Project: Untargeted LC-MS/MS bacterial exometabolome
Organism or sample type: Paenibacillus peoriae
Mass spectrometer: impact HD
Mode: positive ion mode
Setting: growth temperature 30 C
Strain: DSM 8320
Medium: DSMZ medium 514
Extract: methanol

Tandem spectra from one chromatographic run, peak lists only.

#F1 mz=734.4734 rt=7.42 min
    [120.926 234]
    [163.976 519]
    [167.948 71]
    [185.961 55]
    [301.196 46]
    [413.197 134]
    [415.211 40]
    [435.180 29]
    [478.225 77]
    [575.503 375]
    [576.507 116]
    [597.486 368]
    [598.487 84]
    [615.497 35]
    [691.431 33]
    [695.465 238]
    [696.470 61]
    [734.475 1000]

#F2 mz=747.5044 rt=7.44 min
    [88.065 7]
    [175.979 12]
    [181.059 7]
    [186.968 8]
    [194.975 16]
    [202.996 12]
    [279.134 13]
    [496.309 6]
    [685.453 7]
    [689.432 11]
    [691.440 20]
    [692.446 10]
    [693.455 15]
    [744.477 8]
    [745.490 202]
    [747.505 1000]

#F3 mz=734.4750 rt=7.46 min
    [120.926 211]
    [145.962 27]
    [163.976 486]
    [167.948 64]
    [185.961 51]
    [301.194 32]
    [413.199 97]
    [415.211 39]
    [478.225 79]
    [575.503 342]
    [576.509 92]
    [597.485 342]
    [598.489 64]
    [691.431 37]
    [695.466 218]
    [696.468 59]
    [732.468 25]
    [734.474 1000]

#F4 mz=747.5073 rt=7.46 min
    [175.977 24]
    [184.861 10]
    [194.974 16]
    [202.997 21]
    [403.237 17]
    [587.551 15]
    [617.350 9]
    [686.434 10]
    [689.433 21]
    [690.427 10]
    [691.436 29]
    [692.442 20]
    [693.456 37]
    [744.471 10]
    [744.681 9]
    [745.492 171]
    [745.587 12]
    [747.507 1000]

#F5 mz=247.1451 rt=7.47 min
    [80.897 45]
    [82.897 59]
    [83.014 43]
    [104.948 40]
    [124.048 1000]
    [148.053 128]
    [166.976 117]
    [185.858 42]

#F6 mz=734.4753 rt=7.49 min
    [120.926 245]
    [163.976 472]
    [167.946 76]
    [185.961 50]
    [301.195 49]
    [413.198 120]
    [415.212 28]
    [459.239 27]
    [478.224 79]
    [575.503 337]
    [576.508 97]
    [597.486 357]
    [598.487 88]
    [691.431 35]
    [695.467 192]
    [696.469 60]
    [732.461 28]
    [734.475 1000]

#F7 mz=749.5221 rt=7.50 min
    [202.995 29]
    [693.462 25]
    [746.487 57]
    [747.506 826]
    [749.523 1000]

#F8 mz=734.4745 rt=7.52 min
    [120.926 175]
    [163.976 440]
    [167.947 72]
    [185.960 46]
    [237.200 25]
    [301.196 39]
    [413.197 90]
    [415.213 32]
    [478.225 71]
    [479.232 28]
    [575.503 319]
    [576.503 91]
    [597.487 320]
    [598.491 76]
    [691.432 32]
    [695.464 215]
    [696.467 46]
    [734.474 1000]

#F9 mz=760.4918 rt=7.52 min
    [102.082 10]
    [124.898 10]
    [167.947 72]
    [185.961 49]
    [198.947 17]
    [299.178 13]
    [327.213 49]
    [413.197 51]
    [441.231 33]
    [442.235 10]
    [456.241 10]
    [463.217 11]
    [478.230 63]
    [479.228 16]
    [506.259 21]
    [717.445 17]
    [718.450 16]
    [760.492 1000]

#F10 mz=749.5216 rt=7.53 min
    [88.064 18]
    [175.978 20]
    [691.438 17]
    [693.456 43]
    [746.491 31]
    [747.506 548]
    [749.521 1000]

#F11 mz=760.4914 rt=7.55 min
    [100.067 15]
    [102.081 13]
    [167.947 76]
    [185.962 47]
    [299.178 21]
    [327.211 38]
    [413.199 70]
    [414.203 17]
    [435.189 14]
    [441.230 25]
    [456.240 13]
    [478.227 72]
    [479.224 13]
    [506.256 29]
    [575.503 13]
    [717.447 23]
    [718.446 9]
    [760.490 1000]

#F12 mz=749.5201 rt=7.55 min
    [88.062 16]
    [175.979 19]
    [202.992 31]
    [549.488 13]
    [587.548 14]
    [685.437 24]
    [691.436 17]
    [692.448 13]
    [694.453 17]
    [746.482 25]
    [747.506 428]
    [749.522 1000]

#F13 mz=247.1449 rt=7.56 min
    [83.012 59]
    [104.950 62]
    [124.048 1000]
    [148.052 349]
    [149.058 47]
    [165.089 72]
    [166.975 109]
    [184.862 69]
    [189.084 60]

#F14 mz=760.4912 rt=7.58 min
    [100.067 10]
    [167.949 61]
    [185.961 49]
    [198.940 9]
    [299.177 18]
    [327.213 39]
    [328.214 12]
    [413.199 49]
    [435.188 12]
    [441.228 44]
    [456.244 16]
    [478.221 62]
    [479.222 9]
    [506.257 31]
    [507.266 12]
    [519.261 11]
    [717.441 14]
    [760.492 1000]

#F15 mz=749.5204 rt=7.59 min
    [88.064 23]
    [162.016 20]
    [175.975 37]
    [176.032 16]
    [186.966 20]
    [202.992 66]
    [519.253 17]
    [549.490 21]
    [557.515 16]
    [587.541 28]
    [685.446 37]
    [691.437 19]
    [693.469 34]
    [746.483 38]
    [746.633 21]
    [747.505 343]
    [747.604 18]
    [749.521 1000]

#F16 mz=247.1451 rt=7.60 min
    [80.900 59]
    [82.897 55]
    [104.949 88]
    [107.018 82]
    [124.048 1000]
    [125.046 117]
    [148.052 292]
    [163.002 60]
    [163.023 57]
    [165.082 62]
    [166.976 66]

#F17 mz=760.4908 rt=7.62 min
    [100.067 12]
    [124.902 11]
    [167.948 74]
    [185.961 50]
    [299.180 20]
    [327.212 44]
    [413.197 82]
    [414.202 13]
    [441.231 46]
    [456.245 16]
    [478.225 97]
    [479.223 11]
    [506.263 31]
    [507.258 11]
    [703.445 11]
    [705.461 12]
    [717.442 37]
    [760.491 1000]

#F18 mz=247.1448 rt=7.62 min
    [80.898 47]
    [104.949 53]
    [107.019 69]
    [124.047 1000]
    [125.049 108]
    [148.053 158]
    [166.976 38]
    [184.860 47]

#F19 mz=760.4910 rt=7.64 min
    [100.068 12]
    [102.085 15]
    [124.901 13]
    [167.948 77]
    [185.963 69]
    [193.056 14]
    [299.184 16]
    [327.213 42]
    [413.198 60]
    [414.198 17]
    [441.228 30]
    [456.238 27]
    [478.228 60]
    [479.232 13]
    [506.254 32]
    [717.453 20]
    [718.443 11]
    [760.491 1000]

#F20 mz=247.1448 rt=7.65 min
    [80.897 58]
    [104.950 148]
    [107.016 50]
    [124.047 1000]
    [125.048 51]
    [148.052 252]
    [166.974 72]
    [184.859 56]

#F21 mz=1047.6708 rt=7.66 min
    [252.858 9]
    [381.178 8]
    [385.177 7]
    [734.484 9]
    [735.461 9]
    [760.494 9]
    [992.607 16]
    [1047.671 1000]

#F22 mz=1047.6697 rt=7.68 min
    [734.477 9]
    [760.475 7]
    [761.497 7]
    [991.623 13]
    [1047.671 1000]

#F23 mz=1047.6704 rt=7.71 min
    [123.002 5]
    [734.470 10]
    [760.483 8]
    [991.601 12]
    [992.609 8]
    [1047.668 1000]

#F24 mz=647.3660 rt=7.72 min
    [181.051 10]
    [205.017 13]
    [236.983 12]
    [251.101 16]
    [252.860 11]
    [333.131 12]
    [335.204 11]
    [575.320 14]
    [585.507 11]
    [587.534 36]
    [608.412 11]
    [645.367 17]
    [645.429 11]
    [645.485 13]
    [645.549 20]
    [647.363 1000]

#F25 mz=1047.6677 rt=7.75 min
    [176.036 7]
    [381.179 6]
    [734.480 8]
    [991.605 21]
    [1047.667 1000]

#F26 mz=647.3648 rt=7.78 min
    [132.949 11]
    [186.967 9]
    [203.038 11]
    [209.091 10]
    [221.090 13]
    [237.091 13]
    [247.040 10]
    [251.066 11]
    [263.102 9]
    [337.087 21]
    [531.452 12]
    [585.518 10]
    [587.552 13]
    [608.423 57]
    [609.429 15]
    [644.628 10]
    [645.546 27]
    [647.365 1000]

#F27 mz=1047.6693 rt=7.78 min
    [734.490 9]
    [991.599 13]
    [1047.669 1000]

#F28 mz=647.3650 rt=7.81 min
    [104.949 36]
    [137.028 34]
    [160.984 26]
    [162.017 27]
    [184.859 31]
    [191.000 24]
    [197.056 21]
    [337.092 34]
    [341.161 21]
    [585.535 22]
    [587.547 33]
    [608.419 142]
    [609.419 52]
    [644.521 26]
    [645.354 29]
    [645.474 42]
    [645.543 53]
    [647.364 1000]

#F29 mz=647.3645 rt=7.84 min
    [104.950 19]
    [137.023 24]
    [175.000 18]
    [186.963 18]
    [209.918 16]
    [318.985 14]
    [337.097 31]
    [363.232 15]
    [585.525 25]
    [587.465 14]
    [587.532 34]
    [608.419 161]
    [609.422 73]
    [610.430 18]
    [644.526 28]
    [645.557 39]
    [647.364 1000]

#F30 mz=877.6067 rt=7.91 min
    [217.050 32]
    [217.079 78]
    [685.446 16]
    [686.439 25]
    [734.475 101]
    [735.478 60]
    [736.471 21]
    [760.483 31]
    [819.535 16]
    [874.575 38]
    [875.591 539]
    [877.608 1000]

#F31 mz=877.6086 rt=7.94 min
    [175.002 15]
    [181.020 14]
    [215.064 14]
    [217.048 30]
    [217.080 100]
    [685.431 28]
    [686.441 16]
    [712.482 17]
    [734.470 165]
    [735.484 31]
    [736.461 14]
    [760.507 27]
    [761.495 36]
    [819.565 13]
    [821.547 24]
    [874.572 26]
    [875.594 360]
    [877.607 1000]

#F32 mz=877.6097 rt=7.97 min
    [132.951 21]
    [138.022 23]
    [162.020 23]
    [175.003 22]
    [186.961 21]
    [217.082 148]
    [685.427 30]
    [734.474 172]
    [735.479 118]
    [736.474 30]
    [760.499 30]
    [761.509 43]
    [793.476 26]
    [794.578 95]
    [795.588 22]
    [821.543 34]
    [875.593 320]
    [877.610 1000]

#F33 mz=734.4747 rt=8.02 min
    [95.040 31]
    [120.926 227]
    [163.976 432]
    [167.948 61]
    [185.962 45]
    [413.197 121]
    [415.211 50]
    [478.224 48]
    [480.239 44]
    [575.503 293]
    [576.505 88]
    [597.484 309]
    [598.489 95]
    [695.463 193]
    [696.465 36]
    [731.464 32]
    [732.463 40]
    [734.474 1000]

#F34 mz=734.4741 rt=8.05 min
    [120.925 184]
    [163.976 502]
    [167.946 98]
    [185.962 62]
    [265.232 40]
    [413.198 102]
    [415.211 58]
    [478.229 84]
    [480.237 35]
    [575.503 322]
    [576.503 75]
    [597.484 371]
    [598.488 66]
    [695.466 263]
    [696.466 52]
    [731.448 39]
    [732.461 70]
    [734.473 1000]

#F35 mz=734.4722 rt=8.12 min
    [109.058 43]
    [120.926 247]
    [163.976 654]
    [167.948 86]
    [185.961 75]
    [301.195 51]
    [413.195 90]
    [478.225 111]
    [575.500 419]
    [576.507 114]
    [597.487 475]
    [598.486 98]
    [691.426 47]
    [695.464 229]
    [696.466 71]
    [731.461 51]
    [732.468 63]
    [734.473 1000]

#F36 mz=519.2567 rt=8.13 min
    [104.948 18]
    [123.076 32]
    [132.946 12]
    [160.987 14]
    [175.003 20]
    [177.053 15]
    [181.055 18]
    [184.859 14]
    [186.966 24]
    [221.088 11]
    [261.119 12]
    [359.202 13]
    [378.330 12]
    [437.202 12]
    [517.252 12]
    [517.369 16]
    [517.471 28]
    [519.257 1000]

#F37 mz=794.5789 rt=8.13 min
    [102.967 96]
    [104.949 56]
    [130.117 62]
    [137.025 48]
    [176.034 52]
    [380.265 63]
    [416.047 60]
    [478.225 54]
    [524.316 149]
    [551.320 54]
    [552.346 90]
    [734.474 560]
    [735.485 154]
    [739.421 50]
    [758.011 48]
    [791.489 208]
    [792.488 90]
    [794.581 1000]

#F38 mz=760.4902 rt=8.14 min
    [100.067 24]
    [102.082 42]
    [167.946 89]
    [185.963 65]
    [299.041 18]
    [299.178 42]
    [327.212 36]
    [328.209 19]
    [413.197 64]
    [414.197 16]
    [435.181 23]
    [441.231 40]
    [442.240 17]
    [478.223 89]
    [506.261 50]
    [519.249 24]
    [717.445 35]
    [760.489 1000]

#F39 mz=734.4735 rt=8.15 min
    [120.926 215]
    [163.976 387]
    [167.948 115]
    [185.962 54]
    [299.181 46]
    [413.196 136]
    [415.215 36]
    [478.225 91]
    [480.245 42]
    [575.501 336]
    [576.505 102]
    [597.484 434]
    [598.487 103]
    [695.467 227]
    [696.471 44]
    [731.464 63]
    [732.461 69]
    [734.475 1000]

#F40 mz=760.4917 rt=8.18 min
    [100.067 44]
    [102.084 30]
    [167.948 47]
    [184.859 17]
    [185.962 27]
    [186.966 18]
    [299.179 26]
    [327.211 29]
    [413.198 89]
    [414.200 29]
    [441.231 25]
    [478.224 90]
    [497.266 17]
    [506.258 34]
    [519.262 18]
    [717.457 46]
    [757.551 19]
    [760.491 1000]

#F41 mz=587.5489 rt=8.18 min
    [104.950 29]
    [123.002 22]
    [125.018 15]
    [160.986 18]
    [175.006 25]
    [176.038 20]
    [186.969 15]
    [343.210 13]
    [519.252 28]
    [520.253 16]
    [529.389 14]
    [529.882 17]
    [565.905 29]
    [579.926 28]
    [585.317 36]
    [585.448 177]
    [585.525 29]
    [587.548 1000]

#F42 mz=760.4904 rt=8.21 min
    [100.068 44]
    [102.085 15]
    [107.923 14]
    [124.899 23]
    [167.947 73]
    [175.002 14]
    [185.960 61]
    [327.209 56]
    [413.199 81]
    [414.204 14]
    [441.229 47]
    [478.226 64]
    [479.226 22]
    [506.262 27]
    [699.397 14]
    [717.443 27]
    [718.454 16]
    [760.491 1000]

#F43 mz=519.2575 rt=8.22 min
    [104.948 68]
    [123.004 30]
    [123.074 24]
    [137.019 21]
    [175.001 26]
    [178.872 13]
    [195.072 19]
    [221.086 13]
    [233.094 14]
    [275.101 14]
    [313.135 19]
    [320.239 14]
    [407.197 16]
    [437.203 14]
    [446.390 16]
    [517.258 18]
    [517.372 51]
    [519.258 1000]

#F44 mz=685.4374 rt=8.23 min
    [685.438 1000]

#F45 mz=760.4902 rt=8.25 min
    [100.067 107]
    [101.072 24]
    [102.083 131]
    [167.947 74]
    [185.959 56]
    [299.180 37]
    [327.214 38]
    [413.197 46]
    [441.228 46]
    [478.224 71]
    [479.234 23]
    [506.253 49]
    [551.323 27]
    [607.391 36]
    [663.454 44]
    [685.438 21]
    [717.447 28]
    [760.492 1000]

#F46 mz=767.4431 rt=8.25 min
    [102.084 99]
    [685.438 1000]
    [686.442 480]
    [687.445 134]

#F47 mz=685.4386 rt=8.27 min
    [685.439 1000]

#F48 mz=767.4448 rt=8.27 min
    [102.083 90]
    [685.438 1000]
    [686.442 455]
    [687.445 109]

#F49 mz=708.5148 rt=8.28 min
    [120.927 180]
    [163.976 447]
    [439.197 153]
    [495.261 702]
    [496.265 168]
    [549.486 329]
    [550.483 84]
    [551.326 843]
    [552.328 463]
    [553.333 91]
    [571.467 329]
    [607.392 1000]
    [608.393 426]
    [609.399 82]
    [663.456 851]
    [664.458 400]
    [665.462 111]
    [669.451 174]

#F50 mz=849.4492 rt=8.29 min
    [104.949 65]
    [186.965 35]
    [685.438 1000]
    [686.442 424]
    [687.445 105]

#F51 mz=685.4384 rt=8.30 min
    [685.438 1000]

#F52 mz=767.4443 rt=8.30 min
    [102.084 87]
    [685.438 1000]
    [686.441 513]
    [687.446 111]

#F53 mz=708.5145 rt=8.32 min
    [120.926 181]
    [163.977 284]
    [439.196 93]
    [495.261 755]
    [496.263 250]
    [549.484 283]
    [550.493 66]
    [551.327 908]
    [552.331 373]
    [553.330 108]
    [571.468 268]
    [607.392 1000]
    [608.395 475]
    [609.397 131]
    [663.453 740]
    [664.460 370]
    [665.462 84]
    [669.449 159]

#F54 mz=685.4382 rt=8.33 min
    [685.438 1000]

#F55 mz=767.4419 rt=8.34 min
    [102.083 76]
    [685.437 1000]
    [686.442 464]
    [687.444 109]

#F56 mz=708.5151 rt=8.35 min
    [120.926 134]
    [163.976 284]
    [439.197 133]
    [495.260 669]
    [496.262 176]
    [549.486 234]
    [550.488 57]
    [551.325 1000]
    [552.330 375]
    [553.329 59]
    [571.468 141]
    [607.389 895]
    [608.394 459]
    [609.392 59]
    [663.455 752]
    [664.460 360]
    [665.464 80]
    [669.449 167]

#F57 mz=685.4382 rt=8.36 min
    [685.438 1000]

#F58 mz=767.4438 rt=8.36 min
    [102.084 51]
    [685.438 1000]
    [686.443 483]
    [687.447 106]

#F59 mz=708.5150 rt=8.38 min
    [120.926 158]
    [163.976 330]
    [439.195 94]
    [495.262 915]
    [496.266 211]
    [549.487 245]
    [550.494 114]
    [551.326 1000]
    [552.329 448]
    [553.331 109]
    [571.469 227]
    [607.390 941]
    [608.394 500]
    [609.396 102]
    [663.455 722]
    [664.460 331]
    [665.458 63]
    [669.451 104]

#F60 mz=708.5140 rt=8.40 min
    [120.926 133]
    [163.977 333]
    [439.201 137]
    [495.261 774]
    [496.262 281]
    [497.260 59]
    [549.486 318]
    [550.488 74]
    [551.326 1000]
    [552.329 432]
    [571.469 245]
    [607.390 924]
    [608.391 488]
    [609.395 83]
    [663.456 743]
    [664.458 411]
    [665.462 86]
    [669.449 124]

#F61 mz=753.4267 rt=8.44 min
    [88.064 61]
    [607.390 34]
    [685.437 1000]
    [686.439 511]
    [687.440 108]

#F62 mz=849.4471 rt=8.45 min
    [104.949 43]
    [186.965 33]
    [685.437 1000]
    [686.441 434]
    [687.444 110]

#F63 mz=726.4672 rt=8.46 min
    [685.438 1000]
    [686.441 480]
    [687.445 109]

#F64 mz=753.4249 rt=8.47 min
    [88.065 145]
    [607.392 34]
    [663.458 37]
    [685.438 1000]
    [686.440 416]
    [687.446 84]

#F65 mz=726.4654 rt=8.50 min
    [685.438 1000]
    [686.441 482]
    [687.445 107]

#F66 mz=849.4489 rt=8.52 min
    [104.948 38]
    [186.966 43]
    [685.440 1000]
    [686.442 456]
    [687.445 100]

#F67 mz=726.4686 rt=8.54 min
    [685.439 1000]
    [686.443 501]
    [687.446 111]

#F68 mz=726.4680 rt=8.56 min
    [685.440 1000]
    [686.443 491]
    [687.447 105]

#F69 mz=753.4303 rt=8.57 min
    [88.065 139]
    [551.334 35]
    [607.396 33]
    [663.460 42]
    [685.440 1000]
    [686.445 520]
    [687.447 104]

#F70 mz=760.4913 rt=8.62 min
    [100.068 307]
    [102.083 121]
    [167.951 89]
    [185.962 53]
    [299.178 36]
    [327.216 31]
    [413.202 63]
    [441.231 45]
    [478.223 80]
    [479.237 30]
    [506.254 58]
    [551.332 59]
    [607.392 52]
    [663.456 64]
    [664.455 51]
    [685.432 40]
    [757.663 50]
    [760.488 1000]

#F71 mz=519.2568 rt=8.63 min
    [104.948 30]
    [123.004 30]
    [123.075 50]
    [175.003 26]
    [176.034 24]
    [177.063 18]
    [221.089 29]
    [277.159 31]
    [301.156 19]
    [361.220 17]
    [437.199 33]
    [444.381 21]
    [446.397 30]
    [461.276 29]
    [461.319 19]
    [517.267 19]
    [517.365 59]
    [519.257 1000]

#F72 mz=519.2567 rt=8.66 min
    [123.003 16]
    [123.076 30]
    [175.006 30]
    [176.034 19]
    [177.058 23]
    [191.034 18]
    [209.055 35]
    [217.055 17]
    [257.053 23]
    [267.101 20]
    [361.218 16]
    [378.326 18]
    [446.396 33]
    [461.350 16]
    [517.312 23]
    [517.388 43]
    [517.453 17]
    [519.257 1000]

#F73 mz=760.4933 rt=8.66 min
    [100.068 156]
    [102.084 177]
    [124.899 38]
    [167.947 121]
    [198.948 36]
    [413.197 59]
    [414.202 34]
    [441.234 31]
    [478.226 120]
    [479.226 26]
    [551.331 32]
    [607.390 47]
    [608.393 35]
    [663.453 52]
    [717.445 33]
    [757.611 30]
    [758.623 30]
    [760.491 1000]

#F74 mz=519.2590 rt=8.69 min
    [123.003 25]
    [123.079 24]
    [132.949 22]
    [175.002 16]
    [179.040 33]
    [184.863 18]
    [223.071 18]
    [249.092 16]
    [295.140 26]
    [389.214 17]
    [389.240 20]
    [444.382 20]
    [446.393 20]
    [517.254 26]
    [517.306 42]
    [517.352 49]
    [517.465 52]
    [519.259 1000]
